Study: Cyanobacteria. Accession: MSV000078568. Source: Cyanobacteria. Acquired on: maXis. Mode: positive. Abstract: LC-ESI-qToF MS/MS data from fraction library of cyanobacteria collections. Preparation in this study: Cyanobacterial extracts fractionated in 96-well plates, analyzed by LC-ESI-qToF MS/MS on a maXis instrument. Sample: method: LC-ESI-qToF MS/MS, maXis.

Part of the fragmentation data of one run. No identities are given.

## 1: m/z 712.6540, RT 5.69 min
> 50 %: 371.1623	385.1737. 20–50 %: 227.0448	276.2302	361.2228	387.1371	405.1732	424.2610	439.1469	551.8146	575.1287	633.5421	676.4661	679.8484.

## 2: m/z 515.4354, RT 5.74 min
> 50 %: 371.1538	451.1394	469.1483	477.2018. 20–50 %: 158.1132	194.1466	224.9425	279.1060	349.1658	352.6997	401.1591	419.1799	447.7114	486.2642.

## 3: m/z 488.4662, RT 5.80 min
> 50 %: 365.1438	383.1542	401.1633. 20–50 %: 366.1455	402.1668	406.1693	419.1763	420.1833	424.1769	442.1934. 5–20 %: 255.9686	385.1479	437.1867	443.1973.

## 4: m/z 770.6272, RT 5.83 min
> 50 %: 738.4271. 20–50 %: 154.1234	186.1482	188.0497	208.1355	292.1902	383.1511	464.2409	496.2665	709.3535	739.4319	740.4273. 5–20 %: 706.3981	768.4625.

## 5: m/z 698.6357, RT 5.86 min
> 50 %: 371.1628. 5–20 %: 276.2314	372.1646	406.2460	407.2340	424.2631	425.2596	442.2736	578.0530	628.4425	630.4299	648.4381	668.3209	680.4661.

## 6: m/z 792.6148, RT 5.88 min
> 50 %: 549.2843	581.3083. 20–50 %: 371.1643	550.2845. 5–20 %: 325.0904	480.1958	582.3110	583.2981	596.2596	665.9716	701.3897	713.3180	770.2292	781.2920.

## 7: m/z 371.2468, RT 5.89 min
> 50 %: 309.2256	327.1977	329.1982	354.3452	368.6729. 20–50 %: 163.0730	187.9740	215.0927	273.1298	326.0742	353.1587	359.7183	369.1430	369.2250.

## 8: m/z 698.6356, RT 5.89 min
> 50 %: 371.1616. 20–50 %: 372.1596	407.2350	424.2609	450.2359	648.4326. 5–20 %: 207.1741	277.2343	353.1737	373.1581	408.2343	442.2755	630.4291	667.4554.

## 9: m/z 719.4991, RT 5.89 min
> 50 %: 371.1624. 20–50 %: 372.1680. 5–20 %: 172.0884	226.9460	249.0781	349.1873	373.1492	572.3494	654.3907	676.4614	686.4838	694.6415	716.4711	719.4894.

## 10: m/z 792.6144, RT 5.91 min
> 50 %: 581.3106. 20–50 %: 582.3193	731.3320. 5–20 %: 281.2172	313.2714	424.9671	530.3495	549.2832	550.2836	597.8112	638.3788	661.1586	713.2984	790.8617.

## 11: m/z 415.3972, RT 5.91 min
> 50 %: 372.1650. 20–50 %: 161.0591	180.0331	189.0862	207.0674	225.1510	235.0759	315.1397	344.6619	372.1200	375.1318	389.1824	396.2055	413.1943.

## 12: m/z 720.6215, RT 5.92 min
> 50 %: 371.1588. 20–50 %: 372.1626. 5–20 %: 108.0805	191.0175	334.1333	376.2156	379.2206	465.7676	469.2183	542.1382	582.7609	631.2092	701.9038	714.3107.

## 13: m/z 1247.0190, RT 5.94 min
> 50 %: 326.1950	581.3534. 20–50 %: 439.2783	440.2842	1117.6508	1119.6635. 5–20 %: 229.1393	291.1667	327.1964	411.2823	518.3021	582.3527	885.5358	957.5760.

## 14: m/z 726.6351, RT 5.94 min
> 50 %: 314.1603	365.1399	399.1821	407.2403	408.2422	424.2627	425.2632	630.4319	631.4330	648.4397	724.4633. 20–50 %: 450.2385	649.4592	707.4932.

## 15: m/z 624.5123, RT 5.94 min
> 50 %: 326.1929	537.3047	581.3542. 20–50 %: 130.0867	173.1500	229.1421	298.2002	439.2784	538.3067	559.8265	582.3583. 5–20 %: 115.0838	327.1982	563.3103.

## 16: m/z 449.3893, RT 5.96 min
> 50 %: 365.1408	383.1563	384.1545	401.1665	419.1723. 20–50 %: 124.0293	198.0475	340.2061	394.6582	399.6510	402.1681	405.1508	437.1970	443.7827.

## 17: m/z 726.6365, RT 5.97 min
> 50 %: 276.2293	407.2340	424.2617	648.4398. 20–50 %: 201.0676	202.0733	227.0483	408.2254	612.4108	630.4279	631.4303	649.4460	666.4415	724.4575.

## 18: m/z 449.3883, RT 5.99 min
> 50 %: 401.1610	419.1775. 20–50 %: 156.0752	174.1124	212.0712	213.2697	317.0182	337.1556	365.1404	371.1533	383.1572	391.2107	403.1586	442.1870.

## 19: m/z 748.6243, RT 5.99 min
> 50 %: 688.4344. 20–50 %: 644.4412	645.4514	661.4204	665.8282	689.4225	704.4634	725.6732	731.3290	744.8553. 5–20 %: 358.2255	399.1739	584.1067	687.9188.

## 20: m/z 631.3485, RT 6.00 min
> 50 %: 570.3210. 20–50 %: 134.0951	488.1458	570.8217. 5–20 %: 326.1967	339.6925	486.1553	489.1482	505.0938	532.1365	533.1480	563.3118	563.8112	571.3210.

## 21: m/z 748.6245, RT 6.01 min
> 50 %: 226.9645	498.3352	503.7383	582.2813	661.4359	688.4291	689.4383	704.4400. 20–50 %: 405.1764	446.0164	578.3074	579.7726	586.4279	740.9620.

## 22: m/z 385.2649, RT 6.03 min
> 50 %: 352.6994	369.7167. 20–50 %: 132.0516	188.0537	205.0797	280.1666	341.2121	342.2172	353.2060	353.7022	370.2150	370.7228	371.2226	383.1815.

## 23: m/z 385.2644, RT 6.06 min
> 50 %: 172.0210	185.1640	188.0471	216.1482	257.1389	280.1679	281.1878	282.2733	289.1620	303.2647	351.1693	352.7117	353.2128	353.7022.

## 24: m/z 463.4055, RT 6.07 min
> 50 %: 156.0769	415.1829	433.1911	461.2841. 20–50 %: 161.0317	204.1176	279.0529	295.0184	377.1912	379.1552	385.1736	397.1712	449.8578	451.1985.

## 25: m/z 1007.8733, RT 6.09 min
> 50 %: 515.3181. 20–50 %: 516.3251	1005.6056. 5–20 %: 105.0651	189.1632	201.0502	239.1364	239.2287	385.1792	386.1819	517.3270	529.1245	643.3423	1004.1292.

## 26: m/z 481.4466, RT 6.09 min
> 50 %: 424.7896	456.2086. 20–50 %: 100.1107	169.1303	269.1916	285.2119	296.1950	371.1594	379.1587	410.2832	417.7860	425.2943	440.2318	440.3101.

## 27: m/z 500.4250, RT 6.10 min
> 50 %: 415.1775	420.1846	433.1935	438.1981	456.2094. 20–50 %: 224.1635	385.1764	386.1750	397.1703	451.2014	457.2073	474.2150	475.1844	484.3340.

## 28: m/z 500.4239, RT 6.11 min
> 50 %: 224.1636	397.1732	433.1888	456.2075. 20–50 %: 330.2030	415.1825	428.2772	438.1982	451.2078	457.2165	479.1648	485.3509	492.2887	497.7633.

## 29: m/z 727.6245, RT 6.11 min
> 50 %: 385.1786	386.1764. 20–50 %: 201.0645	387.1785	424.2628	588.4548	630.4206. 5–20 %: 98.0986	167.0903	312.1557	407.2389	641.3743	648.4501	724.3629.

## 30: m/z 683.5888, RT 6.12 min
> 50 %: 385.1756	500.3071. 20–50 %: 167.0826	199.0492	341.2111	502.3200	503.8174	521.1630	552.8960	590.7354	654.3323	655.7584	674.4074	681.2722.

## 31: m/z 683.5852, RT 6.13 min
> 50 %: 105.0714	380.2212	385.1751	386.0223	450.8004	500.3124	503.3690	567.2647	604.4050	674.8680. 20–50 %: 239.1605	435.2158	679.4404	681.3876.

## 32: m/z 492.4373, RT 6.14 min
> 50 %: 313.2717	331.2787	436.2862. 20–50 %: 152.0695	163.1145	239.2396	287.9727	299.6995	345.2437	428.1788	431.2574	435.8346	459.2560	469.2160.

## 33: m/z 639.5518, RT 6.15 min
> 50 %: 154.0909	274.1355	287.1324	359.2522	384.7020	439.1491	457.2284	460.2801	553.3049	562.1198	571.3168	605.7609	628.3005	637.3197.

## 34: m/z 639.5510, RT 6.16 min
> 50 %: 151.0356	192.0592	250.2111	282.0999	298.1580	303.1958	391.7200	413.2281	422.3145	434.8960	542.0012	568.3029	569.8125	576.1478.

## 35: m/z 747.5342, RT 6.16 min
> 50 %: 385.1770. 20–50 %: 386.1829. 5–20 %: 145.0554	161.0698	234.1197	366.1456	380.2147	387.1764	466.2247	497.1333	500.3107	500.8119	683.4327	743.4250.

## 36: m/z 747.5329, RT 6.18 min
> 50 %: 385.1772. 20–50 %: 386.1802. 5–20 %: 320.1130	386.2724	388.1821	403.1868	500.3041	500.8016	501.3029	546.8068	590.4358	684.8558	703.3253	727.3816.

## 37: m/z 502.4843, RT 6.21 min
> 50 %: 359.2005	397.1689	415.1796	420.1841	433.1899	438.1991	456.2059	485.3475	500.3074	500.8141. 20–50 %: 379.1618	451.2010	457.2098	486.3473.

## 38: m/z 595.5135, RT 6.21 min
> 50 %: 218.0782	420.8156	483.2952	509.2758	573.2433	593.7487. 20–50 %: 135.1131	240.1968	314.2728	397.1785	416.2357	527.3103	551.7932	577.3364.

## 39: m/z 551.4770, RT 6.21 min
> 50 %: 100.9915	134.0950	302.6802	331.1842	379.6799	425.2168	433.2069	462.2465	465.2541	495.7240	500.3069	505.2687	530.2985	531.3851.

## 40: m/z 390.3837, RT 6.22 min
> 50 %: 131.0819	145.0747	207.1114	211.0043	222.0634	231.1697	271.1162	345.2365	349.1930	350.1853	365.2404	372.1487	387.1691	388.1695.

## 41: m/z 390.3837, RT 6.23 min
> 50 %: 137.0493	162.1378	178.0957	181.0905	278.1141	326.1520	335.7087	347.2439	349.1587	353.1837	358.1713	374.8601	378.2393	388.1726.

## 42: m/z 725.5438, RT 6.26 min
> 50 %: 385.1760. 20–50 %: 386.1778. 5–20 %: 133.0604	192.9408	206.1509	354.1498	371.7968	383.1894	387.1794	399.1890	403.1956	452.6884	595.3614	648.4388.

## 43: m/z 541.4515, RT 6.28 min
> 50 %: 180.0641	261.2737	342.7319	457.1671	493.1845	529.3754	538.2515	538.3248	539.2538. 20–50 %: 370.7198	402.2288	475.1954	481.2040	530.8737.

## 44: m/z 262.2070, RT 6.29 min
> 50 %: 145.0172	189.0411	240.1381. 20–50 %: 120.9406	131.1166	179.0615	187.0258	191.0357	207.0546	207.2211	233.0667	244.0747	249.1432	259.2832.

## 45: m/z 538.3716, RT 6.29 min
> 50 %: 276.0446	360.8210	475.1895	493.2002	500.6741	502.2872. 20–50 %: 161.1010	385.1657	412.2803	459.1729	474.7954	478.2097	507.4872	517.2393.

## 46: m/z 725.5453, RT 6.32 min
> 50 %: 385.1791. 5–20 %: 162.0191	281.1895	289.2687	385.2392	386.1811	387.1812	440.2930	521.1569	559.7986	589.1460	666.4554	668.7743	723.4268.

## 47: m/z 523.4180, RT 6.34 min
> 50 %: 201.1133	233.0621	365.3630	385.1712	391.2137	393.2472	409.2294	430.4974	476.1831	479.2624	480.1255	484.2680	521.3087	521.3484.

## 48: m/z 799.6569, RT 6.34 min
> 50 %: 313.2747	318.0525	385.1819	457.0603	459.0517	460.0582	549.3712	617.4781	755.3792	797.4986. 20–50 %: 112.0647	464.2306	500.3170	700.9340.

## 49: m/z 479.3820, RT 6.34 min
> 50 %: 211.0315	262.1478	433.1881	456.2030. 20–50 %: 375.7631	380.1670	397.1765	415.1824	417.7899	424.8020	425.2949	434.1925	476.3005	477.7868.

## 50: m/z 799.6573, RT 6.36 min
> 50 %: 159.8905	228.9817	294.0155	385.1826	397.1671	398.2307	458.0679	459.0589	495.2816	500.3031	521.7552	614.7780	731.3712	796.4552.

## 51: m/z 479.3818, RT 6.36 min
> 50 %: 168.1015	169.1297	211.0324	221.9599	262.1479	379.1619	397.1796	415.1877	416.0941	416.1834	433.1906	454.1775	476.2997	477.3005.

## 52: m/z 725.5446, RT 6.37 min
> 50 %: 385.1775. 20–50 %: 386.1803. 5–20 %: 276.2278	297.1391	377.1449	383.1800	388.1844	410.7693	475.7441	493.2554	503.8300	664.4416	665.8067	709.4199.

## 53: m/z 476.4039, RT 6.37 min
> 50 %: 211.0300	262.1501	397.1728	451.2011	473.3583	474.3449. 20–50 %: 125.9009	193.1036	229.0268	359.4151	415.1803	436.1596	440.1667	443.2114.

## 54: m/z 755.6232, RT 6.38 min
> 50 %: 610.4212. 20–50 %: 101.0556	134.0988	301.1906	385.1693	390.2611	404.2295	586.8210	611.4210	626.4276	628.4271	661.8331	706.1426	755.6284.

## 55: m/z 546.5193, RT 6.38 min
> 50 %: 403.2402	529.3787. 20–50 %: 164.1153	213.1461	233.0132	291.2302	306.8283	309.0388	314.2872	331.2280	384.2384	415.1877	458.8092	503.0307.

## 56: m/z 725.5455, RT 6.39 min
> 50 %: 385.1777. 20–50 %: 386.1812. 5–20 %: 189.0764	306.1142	383.1820	385.1087	386.2577	387.1710	391.4768	512.2534	701.2123. ≤ 5 %: 414.6988	482.3381	528.3166.

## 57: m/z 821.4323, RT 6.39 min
> 50 %: 385.1796. 20–50 %: 386.1756. 5–20 %: 171.0313	264.7971	387.1800	463.2997	510.1791	533.2451	577.1956	741.3464	756.4500	759.3527	772.5114	819.4743.

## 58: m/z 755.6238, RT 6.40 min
> 50 %: 130.0883	182.0908	371.1558	385.1716	435.2917	521.2726	537.1862	590.4183	628.4291	629.4349	645.8310	663.2935	725.6246	752.5087.

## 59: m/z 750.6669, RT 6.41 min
> 50 %: 385.1776	747.3654. 20–50 %: 184.0779	277.2123	413.2062	748.3665. 5–20 %: 93.1105	109.0641	140.1017	147.0833	163.1123	241.0999	287.1568	517.1249.

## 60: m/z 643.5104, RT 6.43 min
> 50 %: 385.1938	498.3127	640.4042	641.4031. 20–50 %: 95.0909	177.0879	250.1046	292.1213	313.2671	318.6733	363.1368	457.7441	497.3059	566.9481.

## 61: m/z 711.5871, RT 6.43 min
> 50 %: 371.1640	385.1748. 20–50 %: 192.1148	219.1464	329.1668	361.2016	377.1254	379.2712	481.3202	512.1006	549.1138	558.7477	644.4302	678.4615.

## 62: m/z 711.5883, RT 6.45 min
> 50 %: 371.1557	379.2696	385.1786	709.4779. 20–50 %: 159.1338	271.1478	492.3565	673.4890	680.9305	707.4811	707.6234	708.3929	708.8969	711.5825.

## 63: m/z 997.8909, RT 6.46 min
> 50 %: 385.1786	997.8804. 20–50 %: 117.0696	190.1229	242.9278	271.1064	427.2120	507.4001	747.3704	805.4933	817.4883	906.8456	957.5430	995.0784.

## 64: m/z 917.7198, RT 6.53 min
> 50 %: 189.1717	220.1044	347.1985	385.1797	508.8009	648.4360	748.3544	756.0279	772.3603	847.3470	870.9343	878.3437	885.5654	916.0182.

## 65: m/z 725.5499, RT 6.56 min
> 50 %: 385.1784. 20–50 %: 386.1842. 5–20 %: 215.0495	227.9610	279.0894	311.1049	314.2189	381.8260	507.3163	657.1136	687.3200	707.2560	722.8630	723.4891.

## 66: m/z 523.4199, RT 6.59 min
> 50 %: 521.3429. 20–50 %: 385.1787	397.1696	453.1651. 5–20 %: 308.0799	343.2530	386.1903	413.1670	428.7671	453.2620	454.1672	479.2699	511.3152	520.3330.

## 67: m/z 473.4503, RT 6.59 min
> 50 %: 135.0550	139.0526	172.8625	175.1094	186.1049	240.2425	264.0714	286.0876	296.0208	318.2781	346.2236	367.6661	385.1738	436.7234.

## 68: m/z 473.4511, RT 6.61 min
> 50 %: 137.9193	170.1238	221.1358	258.1550	275.0058	282.2536	332.1694	349.0846	351.1735	391.1136	408.3036	436.1603	446.3535	471.2351.

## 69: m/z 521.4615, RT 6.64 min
> 50 %: 385.1732	519.3240. 20–50 %: 145.1153	177.0134	231.1181	243.1237	244.1045	373.2125	381.1854	382.1886	398.1796	421.2195. 5–20 %: 171.1117	186.0835.

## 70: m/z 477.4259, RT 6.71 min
> 50 %: 366.2977	367.2957	474.3505. 20–50 %: 337.1559	415.1786	456.2066	475.3234	475.3488. 5–20 %: 93.0582	98.1004	112.0493	156.0755	199.2034	293.0766.

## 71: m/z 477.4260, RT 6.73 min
> 50 %: 366.2973. 20–50 %: 474.3448. 5–20 %: 201.0757	215.0868	225.1099	354.7437	367.3005	415.1827	430.7145	431.1535	438.3137	470.1973	475.3052	475.3489.

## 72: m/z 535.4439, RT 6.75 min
> 50 %: 106.9481	174.1602	176.1037	301.1375	397.1921	423.2001	452.3434	454.1396	528.2465	532.4994	533.3428. 20–50 %: 159.0180	293.8577	479.2910.

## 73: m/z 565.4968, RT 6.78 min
> 50 %: 137.0606	200.1007	205.1483	227.0609	293.9567	298.1614	362.9209	366.2949	427.2152	442.1886	467.3640	562.3365	563.3665	563.8806.

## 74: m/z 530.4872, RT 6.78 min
> 50 %: 113.0629	129.0731	150.1272	197.0860	249.0634	249.1733	270.1762	288.9458	422.2040	423.1973	465.1524	497.2441	513.3367	521.3347.

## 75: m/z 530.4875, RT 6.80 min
> 50 %: 121.1018	143.0799	154.0536	177.1324	184.0772	216.0616	285.1259	293.1689	312.9682	401.2140	416.1861	486.2253	489.0333	508.3274.

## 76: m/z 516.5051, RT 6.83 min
> 50 %: 359.2110	381.1846	499.3627	500.3522. 20–50 %: 136.0906	155.0695	212.0716	281.1576	305.2485	373.2116	385.1787	391.8217	485.2818	496.2142.

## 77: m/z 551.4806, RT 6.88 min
> 50 %: 142.0602	142.9368	198.0252	243.1159	302.2011	425.2133	439.2127	444.2819	518.3079	524.5969	539.7952	548.3229	549.3151	549.3789.

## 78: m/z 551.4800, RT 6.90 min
> 50 %: 72.9968	85.9745	184.1362	253.1684	254.0938	280.1372	300.9261	389.2415	411.7436	455.2417	485.2374	493.7079	526.2894	536.3116.

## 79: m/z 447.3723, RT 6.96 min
> 50 %: 369.2986. 20–50 %: 332.0015	366.2953. 5–20 %: 152.1056	197.1412	240.8313	327.3153	335.2181	352.6916	355.8979	370.2947	370.3256	410.2184	426.0425.

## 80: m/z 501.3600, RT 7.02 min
> 50 %: 381.2004	413.2254	441.2220	442.2223. 20–50 %: 133.0860	226.9504	321.1842	359.2036	397.1681	438.2007	499.3571. 5–20 %: 271.2000	415.1793	465.2135.

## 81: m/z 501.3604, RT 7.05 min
> 50 %: 441.2235. 20–50 %: 321.1797	381.2047	382.1950	413.2272	442.2289. 5–20 %: 203.1093	299.2001	354.2109	359.2071	360.2097	393.3433	421.2059	433.1902.

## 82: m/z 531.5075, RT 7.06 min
> 50 %: 497.3450	498.3466. 20–50 %: 134.9877	136.0766	159.1206	183.1143	221.0584	239.1176	293.1139	450.2000	463.1863	483.2233	488.1966	491.2380.

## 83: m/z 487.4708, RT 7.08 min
> 50 %: 195.1154	214.1805	261.1300	283.0223	305.1496	312.2217	371.3031	383.2696	398.1769	399.0033	408.2039	439.9181	446.7224	457.2226.

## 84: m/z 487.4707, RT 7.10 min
> 50 %: 133.0847	188.0533	241.1497	290.1403	302.2428	306.0916	368.7498	381.0832	384.8450	440.3146	445.2137	447.1537	467.2809	475.3465.

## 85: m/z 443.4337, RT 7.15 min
> 50 %: 400.1925	405.0439	406.0473. 20–50 %: 305.2263	322.6695	358.1801	362.1909	372.1871	376.3144	386.0596	389.2253	423.0328	427.7099	441.7615.

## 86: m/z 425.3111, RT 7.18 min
> 50 %: 110.0715	151.0945	201.1653	213.0430	213.1605	313.2675	315.1889	347.3129	365.1962	372.1274	391.2198	395.2631	401.2278	419.2268.

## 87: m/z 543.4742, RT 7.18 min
> 50 %: 116.0977	230.0624	271.2064	411.4040	440.1805	442.3667	456.2310	464.1583	469.3043	476.2445	516.5150	518.7470	533.8759	540.2584.

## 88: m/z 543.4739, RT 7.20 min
> 50 %: 109.1030	140.0751	207.0591	227.1223	390.3615	411.3322	457.2313	505.2669	507.9889	520.3401	532.8475	540.3196	540.7360	541.2582.

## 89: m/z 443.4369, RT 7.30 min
> 50 %: 193.0688	198.8461	209.9030	235.0541	244.1124	313.2741	358.1910	379.7937	381.1600	383.2024	399.1932	406.0288	426.2897	441.2162.

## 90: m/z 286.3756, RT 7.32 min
> 50 %: 284.3286. 20–50 %: 110.1049	156.1370	180.1051	197.9494	203.9805	220.9364	254.3187	257.8918	268.2996	284.2959. 5–20 %: 169.1926	200.1955	219.8909.

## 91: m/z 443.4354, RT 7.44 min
> 50 %: 441.2221. 20–50 %: 151.0961	324.2047	400.2039	405.0457. 5–20 %: 294.0203	299.1299	315.1620	321.1868	332.6578	342.6990	349.1788	355.2410	369.1850.
